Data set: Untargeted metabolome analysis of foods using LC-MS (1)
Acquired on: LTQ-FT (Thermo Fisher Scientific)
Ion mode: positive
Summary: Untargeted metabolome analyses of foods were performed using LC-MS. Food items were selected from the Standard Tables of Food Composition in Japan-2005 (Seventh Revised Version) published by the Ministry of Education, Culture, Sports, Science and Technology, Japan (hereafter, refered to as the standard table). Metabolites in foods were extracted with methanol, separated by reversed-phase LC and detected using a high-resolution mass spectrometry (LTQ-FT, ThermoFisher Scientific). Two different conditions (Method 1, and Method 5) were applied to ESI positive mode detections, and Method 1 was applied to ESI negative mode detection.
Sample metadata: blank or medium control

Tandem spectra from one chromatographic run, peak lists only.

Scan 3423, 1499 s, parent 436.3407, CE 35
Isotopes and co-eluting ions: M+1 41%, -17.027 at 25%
peak_mz	391.0988
intensity	1.000

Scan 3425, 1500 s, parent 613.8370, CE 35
peak_mz	596.0886	595.3479	572.7846	563.2554	549.1865	531.3835	357.0689	271.0868
intensity	0.523	0.935	0.232	0.449	1.000	0.384	0.386	0.762

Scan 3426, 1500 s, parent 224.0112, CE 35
peak_mz	209.1015	208.1058	207.1549	205.9975	204.0279	192.9788	182.9104	179.9290	164.8486
intensity	0.030	0.071	0.390	0.096	0.054	0.049	1.000	0.047	0.050

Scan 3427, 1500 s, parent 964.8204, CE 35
peak_mz	900.5328
intensity	1.000

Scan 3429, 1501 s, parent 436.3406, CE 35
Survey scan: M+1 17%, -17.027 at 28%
peak_mz	418.9416	390.9681
intensity	0.030	1.000

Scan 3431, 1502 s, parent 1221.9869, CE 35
peak_mz	1091.1519	1090.1090	991.6250	990.9701	990.1676	979.0181	977.9941	969.8855	958.1151	890.3502	879.0460	877.9696	866.1143	778.0422	746.5336	745.8623	675.0358	665.8728	655.3190
intensity	0.122	1.000	0.033	0.210	0.479	0.045	0.302	0.059	0.076	0.187	0.170	0.271	0.076	0.031	0.030	0.030	0.030	0.054	0.060

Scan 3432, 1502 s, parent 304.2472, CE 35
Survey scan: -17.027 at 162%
peak_mz	286.7973	280.8466	272.8972	264.0000	262.8104	261.8349	258.8885	233.8949	199.0688	188.1568	127.0698
intensity	1.000	0.293	0.310	0.334	0.643	0.033	0.244	0.094	0.061	0.067	0.076

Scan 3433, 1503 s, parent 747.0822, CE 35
peak_mz	724.0013	715.6525
intensity	1.000	0.673

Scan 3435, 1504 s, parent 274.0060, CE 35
peak_mz	255.7292	243.1460	233.1672	215.2112	210.9944	174.8904	161.0673
intensity	1.000	0.454	0.298	0.293	0.606	0.572	0.186

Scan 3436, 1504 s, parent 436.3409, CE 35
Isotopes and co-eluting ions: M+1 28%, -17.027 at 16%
peak_mz	394.7644	391.1169	279.0915	197.1332
intensity	0.032	1.000	0.072	0.042

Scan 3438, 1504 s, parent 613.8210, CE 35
peak_mz	606.0397	604.3992	599.9700	526.1288
intensity	1.000	0.565	0.285	0.127

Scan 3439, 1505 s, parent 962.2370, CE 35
peak_mz	822.8281
intensity	1.000

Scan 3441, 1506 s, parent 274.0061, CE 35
peak_mz	256.0276	232.8272	191.0774	161.1321
intensity	0.563	1.000	0.706	0.375

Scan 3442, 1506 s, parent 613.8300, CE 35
peak_mz	355.9885	182.5766
intensity	1.000	0.908

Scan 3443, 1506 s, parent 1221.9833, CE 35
peak_mz	1091.1313	1090.0781	1071.1221	991.2014	990.0134	978.2037	969.6204	891.1754	890.1608	879.3214	878.2516	867.2062	866.2838	858.1602	846.0216	778.2821	766.1808	758.0480	746.0546	542.1259
intensity	0.125	1.000	0.082	0.139	0.366	0.343	0.052	0.079	0.169	0.137	0.161	0.059	0.108	0.065	0.038	0.098	0.244	0.057	0.039	0.037

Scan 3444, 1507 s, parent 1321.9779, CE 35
peak_mz	1190.0848	1090.1218	1078.7760	1077.6898	989.9767	978.2483	936.4753	893.1027	866.6915	808.2314	692.9797	533.8750	527.5087	442.8320
intensity	1.000	0.462	0.149	0.039	0.391	0.071	0.065	0.039	0.240	0.077	0.045	0.138	0.171	0.065

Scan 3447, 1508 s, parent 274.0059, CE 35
peak_mz	263.0684	256.0841	193.0625	183.2096
intensity	0.478	1.000	0.576	0.227

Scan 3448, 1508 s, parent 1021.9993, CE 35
peak_mz	891.1141	890.1509	789.9796	778.1815	759.4697	666.7491	603.9102	455.1004
intensity	0.122	1.000	0.077	0.039	0.078	0.085	0.034	0.030

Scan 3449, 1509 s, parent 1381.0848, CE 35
peak_mz	1284.6345
intensity	1.000

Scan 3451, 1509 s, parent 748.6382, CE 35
peak_mz	740.7868	735.2187	712.5331	690.5599	619.5597
intensity	0.998	1.000	0.222	0.677	0.275

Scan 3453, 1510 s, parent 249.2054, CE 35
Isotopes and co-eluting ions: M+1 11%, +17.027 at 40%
peak_mz	231.0178	220.9681	192.7998	172.9093	116.9213	114.8688	101.0606
intensity	0.100	0.034	0.072	1.000	0.130	0.265	0.083

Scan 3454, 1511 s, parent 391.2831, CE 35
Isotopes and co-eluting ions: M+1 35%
peak_mz	385.2736	375.0407	373.8800	372.1624	279.9176	278.8707	260.1786	168.1241	166.9645	150.0074	148.9987
intensity	0.326	0.378	0.198	0.144	0.660	0.322	0.073	0.073	0.727	0.405	1.000

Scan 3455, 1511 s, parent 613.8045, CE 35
peak_mz	604.9045	596.3010
intensity	1.000	0.781

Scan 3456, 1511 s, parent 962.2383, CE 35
peak_mz	939.3682	907.3864	891.4351	579.7413
intensity	1.000	0.227	0.580	0.308

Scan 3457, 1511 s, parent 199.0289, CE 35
peak_mz	181.0825	162.8110	157.9048	142.9396	139.1217	135.0251	128.0669	125.0373	124.0313	120.9860	113.8724	112.0768	111.0441	109.0282	106.9825	99.8699	97.1299	94.9832	93.0553	85.9902	82.9881	72.0848	70.0576	68.9541	57.9907
intensity	0.275	0.048	1.000	0.031	0.071	0.083	0.109	0.070	0.031	0.048	0.083	0.058	0.261	0.057	0.161	0.110	0.078	0.070	0.080	0.044	0.197	0.040	0.032	0.112	0.031

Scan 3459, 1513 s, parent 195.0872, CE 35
peak_mz	176.9326	153.9974	150.9343	137.9419	132.9326	88.8801
intensity	0.040	0.063	0.059	1.000	0.040	0.031

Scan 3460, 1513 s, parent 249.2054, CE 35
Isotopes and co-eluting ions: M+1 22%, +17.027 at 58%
peak_mz	231.1115	208.9942	208.1718	205.0593	203.0243	193.2190	175.0896	172.9750	134.9737
intensity	0.189	0.034	0.140	0.042	0.167	0.080	0.094	1.000	0.050

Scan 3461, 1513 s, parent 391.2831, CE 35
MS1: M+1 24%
peak_mz	364.2845	279.8561	279.0028	258.1386	167.0002	149.9652	149.0024	112.1179
intensity	0.140	0.436	0.624	0.416	0.122	1.000	0.266	0.068

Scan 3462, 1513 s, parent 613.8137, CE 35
peak_mz	597.8195	595.1633	580.3672	572.1661	549.8614
intensity	0.465	0.494	1.000	0.654	0.662

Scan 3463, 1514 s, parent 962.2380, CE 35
peak_mz	957.4641	941.4820	915.8944	389.6337
intensity	1.000	0.179	0.189	0.171

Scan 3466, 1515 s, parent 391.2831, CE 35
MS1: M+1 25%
peak_mz	374.9823	374.0935	351.0702	336.7517	316.3180	282.3134	279.8709	278.8376	276.1911	260.7648	226.1482	167.9403	166.8743	149.9299	148.9511
intensity	0.072	0.098	0.141	0.041	0.058	0.037	0.672	0.415	0.102	0.339	0.066	0.347	0.103	0.883	1.000

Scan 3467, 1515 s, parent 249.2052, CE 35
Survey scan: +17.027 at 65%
peak_mz	240.0799	230.9764	203.0651	192.8431	175.0153	172.9566	161.1224	116.9118	114.9161	100.9707
intensity	0.085	0.066	0.094	0.038	0.124	1.000	0.045	0.075	0.323	0.083

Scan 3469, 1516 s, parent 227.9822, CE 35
peak_mz	210.1072	186.9518
intensity	0.040	1.000

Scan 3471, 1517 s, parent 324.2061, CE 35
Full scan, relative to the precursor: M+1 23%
peak_mz	268.1764
intensity	1.000

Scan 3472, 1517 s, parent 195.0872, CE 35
peak_mz	176.9959	153.9677	138.0074	133.0308
intensity	0.133	0.032	1.000	0.078

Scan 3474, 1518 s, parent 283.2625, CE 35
peak_mz	265.1870	259.7198	241.9749	241.2408	227.0700	225.0378	199.2334	197.0243	184.0273	183.0112	169.0741	165.0139	163.1191	160.9141	151.0781	149.1698	147.1678	139.0742	135.1684	125.0766	114.9680	94.9939	89.0594	80.9621
intensity	1.000	0.109	0.200	0.318	0.059	0.088	0.038	0.169	0.092	0.041	0.045	0.157	0.056	0.051	0.063	0.135	0.038	0.260	0.400	0.041	0.179	0.057	0.086	0.031

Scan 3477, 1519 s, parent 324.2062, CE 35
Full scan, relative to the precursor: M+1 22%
peak_mz	268.1166
intensity	1.000

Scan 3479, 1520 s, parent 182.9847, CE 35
peak_mz	141.8563
intensity	1.000

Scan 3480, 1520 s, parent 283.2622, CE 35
peak_mz	276.0622	265.2139	251.1227	247.2097	242.0413	241.2661	227.1302	225.2139	221.1569	213.1146	199.0248	195.0324	169.1035	167.1910	165.0128	155.0464	151.0840	138.8754	134.9815	132.9667	121.0295	115.0556	109.0289
intensity	0.070	1.000	0.035	0.364	0.180	0.203	0.041	0.032	0.086	0.073	0.034	0.052	0.052	0.057	0.101	0.113	0.054	0.048	0.093	0.107	0.040	0.076	0.143

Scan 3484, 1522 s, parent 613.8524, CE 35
peak_mz	421.4316
intensity	1.000
